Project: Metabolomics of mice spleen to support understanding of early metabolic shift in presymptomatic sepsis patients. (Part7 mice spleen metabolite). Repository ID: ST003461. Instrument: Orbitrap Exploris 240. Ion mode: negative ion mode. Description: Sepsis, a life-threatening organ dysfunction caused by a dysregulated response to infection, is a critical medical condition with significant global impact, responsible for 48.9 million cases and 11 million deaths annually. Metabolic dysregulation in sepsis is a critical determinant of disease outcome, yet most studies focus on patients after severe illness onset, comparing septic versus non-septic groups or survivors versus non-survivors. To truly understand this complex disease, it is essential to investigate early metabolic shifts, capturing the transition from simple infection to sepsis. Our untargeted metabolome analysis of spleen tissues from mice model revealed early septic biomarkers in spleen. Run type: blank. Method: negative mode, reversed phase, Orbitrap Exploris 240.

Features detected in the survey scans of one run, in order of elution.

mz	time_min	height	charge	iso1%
319.890	11.71	3.4e4	-	-
132.923	11.71	3.4e4	-	-
191.946	11.71	3.3e4	-	-
418.846	11.71	3.1e4	-	-
187.097	11.71	2.8e4	-	-
342.825	11.72	3.7e4	-	-
117.000	11.72	3.3e4	-	-
231.939	11.72	2.7e4	-	-
217.872	11.72	2.5e4	-	-
455.787	11.74	2.5e4	-	-
102.934	11.75	7.7e4	-	-
766.694	11.75	2.6e4	-	-
670.029	11.76	9.4e4	1	61
102.941	11.76	2.7e4	-	-
500.784	11.76	2.3e4	-	-
201.867	11.77	5.0e4	-	-
114.949	11.77	5.0e4	-	-
235.827	11.77	4.5e4	-	-
468.816	11.77	4.1e4	-	-
271.874	11.77	4.0e4	-	-
162.934	11.77	3.9e4	-	-
230.905	11.77	3.8e4	-	-
165.894	11.77	3.6e4	-	-
248.922	11.77	3.4e4	-	-
398.887	11.77	3.4e4	-	-
131.935	11.77	3.2e4	-	-
287.939	11.77	3.0e4	-	-
325.906	11.77	2.9e4	-	-
297.864	11.77	2.8e4	-	-
482.811	11.77	2.7e4	-	-
171.947	11.78	4.1e4	-	-
290.890	11.78	3.9e4	-	-
654.720	11.78	3.4e4	-	-
324.846	11.78	3.3e4	-	-
624.707	11.78	3.2e4	-	-
606.787	11.78	3.2e4	-	-
130.939	11.78	3.0e4	-	-
204.974	11.78	2.9e4	-	-
270.971	11.79	4.3e4	-	-
657.717	11.79	3.4e4	-	-
